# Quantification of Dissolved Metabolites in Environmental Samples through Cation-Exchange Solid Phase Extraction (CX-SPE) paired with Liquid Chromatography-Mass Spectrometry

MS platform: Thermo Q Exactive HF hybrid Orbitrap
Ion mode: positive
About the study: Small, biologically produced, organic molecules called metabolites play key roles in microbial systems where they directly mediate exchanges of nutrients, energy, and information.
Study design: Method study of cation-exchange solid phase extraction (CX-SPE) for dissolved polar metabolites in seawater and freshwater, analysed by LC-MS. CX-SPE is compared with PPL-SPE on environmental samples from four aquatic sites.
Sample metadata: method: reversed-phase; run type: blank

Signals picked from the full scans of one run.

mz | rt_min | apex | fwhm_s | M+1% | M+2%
210.564 | 8.72 | 1.2e5 | 2 | - | -
216.554 | 8.72 | 1.0e5 | 3 | - | -
222.494 | 8.72 | 9.9e4 | 2 | - | -
343.076 | 8.72 | 9.3e4 | 3 | - | -
165.070 | 8.72 | 8.9e4 | 6 | - | -
464.033 | 8.72 | 8.7e4 | 3 | - | -
315.101 | 8.72 | 8.4e4 | 1 | - | -
317.077 | 8.72 | 8.3e4 | 3 | - | -
294.588 | 8.73 | 4.8e5 | 2 | 39 | -
238.123 | 8.73 | 4.2e5 | 3 | 15 | -
196.041 | 8.73 | 2.6e5 | 3 | 28 | -
200.579 | 8.73 | 2.1e5 | 3 | - | -
281.117 | 8.73 | 1.8e5 | 4 | - | -
334.075 | 8.73 | 1.8e5 | 3 | - | -
343.296 | 8.73 | 1.4e5 | 3 | - | -
234.149 | 8.73 | 1.2e5 | 3 | - | -
354.206 | 8.73 | 1.2e5 | 2 | - | -
301.122 | 8.73 | 1.1e5 | 3 | - | -
274.082 | 8.73 | 1.1e5 | 3 | - | -
339.054 | 8.73 | 1.0e5 | 3 | - | -
293.057 | 8.73 | 9.0e4 | 3 | - | -
391.074 | 8.73 | 8.4e4 | 3 | - | -
233.117 | 8.73 | 2.3e5 | 3 | 18 | -
194.554 | 8.73 | 1.8e5 | 3 | - | -
329.153 | 8.73 | 9.0e4 | 3 | - | -
111.541 | 8.74 | 3.1e5 | 48 | - | -
265.122 | 8.74 | 1.4e5 | 3 | - | -
222.493 | 8.74 | 1.1e5 | 8 | - | -
188.563 | 8.74 | 3.6e5 | 7 | - | -
283.133 | 8.75 | 1.3e5 | 3 | - | -
368.259 | 8.75 | 3.4e5 | 6 | 28 | -
195.081 | 8.75 | 3.2e5 | 5 | 24 | -
342.243 | 8.75 | 1.0e5 | 5 | - | -
394.133 | 8.75 | 8.8e4 | 6 | - | -
187.092 | 8.75 | 8.6e4 | 2 | - | -
229.573 | 8.75 | 8.1e4 | 5 | - | -
227.143 | 8.76 | 1.9e5 | 5 | - | -
307.110 | 8.76 | 1.4e5 | 5 | 22 | -
113.036 | 8.76 | 1.0e5 | 13 | - | -
297.242 | 8.76 | 2.9e5 | 3 | 24 | -
